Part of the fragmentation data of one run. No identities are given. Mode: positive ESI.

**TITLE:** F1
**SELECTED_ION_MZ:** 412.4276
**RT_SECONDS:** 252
Peak m/z,Height
72.0819,1
112.1147,1
175.0176,2
181.1197,1
217.0164,3
218.0233,4
231.0781,2
232.9822,2
250.9920,1
292.9984,2
324.3271,40
338.3382,4
341.3537,4
377.3436,1
395.2618,1
395.3426,2
395.3987,24
412.4250,100
END

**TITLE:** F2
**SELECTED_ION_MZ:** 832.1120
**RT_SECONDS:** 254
Peak m/z,Height
355.0677,3
522.9559,3
580.9494,3
584.9589,4
584.9873,7
642.9658,6
646.9965,7
659.0019,100
677.0054,2
721.0111,47
737.0455,21
797.0671,14
797.0961,5
832.1151,34
END

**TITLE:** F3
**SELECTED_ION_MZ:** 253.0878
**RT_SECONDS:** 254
Peak m/z,Height
59.0629,38
88.9382,3
114.9515,3
116.9682,74
134.9777,7
152.9887,3
195.0358,100
253.0912,9
END

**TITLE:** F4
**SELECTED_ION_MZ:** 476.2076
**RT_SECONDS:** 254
Peak m/z,Height
129.0670,4
133.0674,4
147.0809,92
161.0965,28
207.0342,19
209.0224,9
219.1202,13
225.0423,3
225.0524,7
281.0504,15
295.1012,100
313.1127,86
369.1384,19
459.1761,4
END

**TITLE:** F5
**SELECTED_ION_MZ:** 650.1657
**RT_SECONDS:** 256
Peak m/z,Height
135.0618,75
197.0764,39
326.9664,48
344.9731,17
388.9734,45
477.0049,37
477.0509,83
527.0083,16
539.0089,49
539.0298,20
539.0632,86
555.0556,19
555.0969,54
615.0805,37
633.1012,38
633.1447,24
633.3094,17
650.1674,100
END

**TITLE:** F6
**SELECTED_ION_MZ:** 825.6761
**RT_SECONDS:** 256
Peak m/z,Height
115.0779,3
117.0901,5
175.1325,8
184.0748,5
195.0339,4
233.1729,7
291.2136,7
349.2677,5
541.3933,100
640.4905,2
807.5618,6
808.6207,16
808.6644,30
825.6843,66
END

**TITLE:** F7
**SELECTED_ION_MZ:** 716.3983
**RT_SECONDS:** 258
Peak m/z,Height
119.0864,52
177.1260,90
285.1693,25
415.0432,15
431.2237,13
431.2493,25
479.1960,16
489.0504,22
523.0931,39
542.0062,44
563.2742,44
565.2861,66
653.1254,25
681.1118,32
699.3698,100
699.4003,32
END

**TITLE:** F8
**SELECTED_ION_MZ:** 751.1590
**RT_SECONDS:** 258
Peak m/z,Height
59.0630,33
219.1743,12
314.0978,4
532.2662,2
628.9869,5
700.0670,4
751.1644,100
END

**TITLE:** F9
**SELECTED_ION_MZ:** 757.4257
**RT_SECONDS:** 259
Peak m/z,Height
59.0621,11
145.0646,2
195.0325,4
430.0856,2
722.2112,5
722.2567,5
757.4221,100
END

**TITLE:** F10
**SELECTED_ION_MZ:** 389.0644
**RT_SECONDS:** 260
Peak m/z,Height
116.9679,30
134.9792,4
152.9906,2
195.0358,100
329.0073,3
371.0530,21
389.0598,8
END

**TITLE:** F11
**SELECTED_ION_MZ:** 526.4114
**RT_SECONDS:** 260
Peak m/z,Height
133.0664,16
133.0863,6
135.0609,2
177.0908,100
207.0294,5
326.9617,6
327.1806,29
327.2067,13
328.9566,3
341.0203,5
415.0415,12
417.0335,3
431.0628,4
433.0849,4
491.1199,4
509.3694,4
509.4033,5
526.4099,94
END

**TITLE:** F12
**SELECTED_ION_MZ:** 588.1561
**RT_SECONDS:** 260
Peak m/z,Height
73.0491,7
135.0629,42
197.0822,8
326.9671,83
342.9980,6
344.9728,9
344.9903,7
388.9817,13
403.0355,13
415.0366,78
433.0513,9
465.0417,17
477.0504,100
481.0770,7
493.0819,34
553.1183,27
571.1273,15
588.1508,48
END

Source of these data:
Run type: pooled QC
Method: positive ion mode
Title: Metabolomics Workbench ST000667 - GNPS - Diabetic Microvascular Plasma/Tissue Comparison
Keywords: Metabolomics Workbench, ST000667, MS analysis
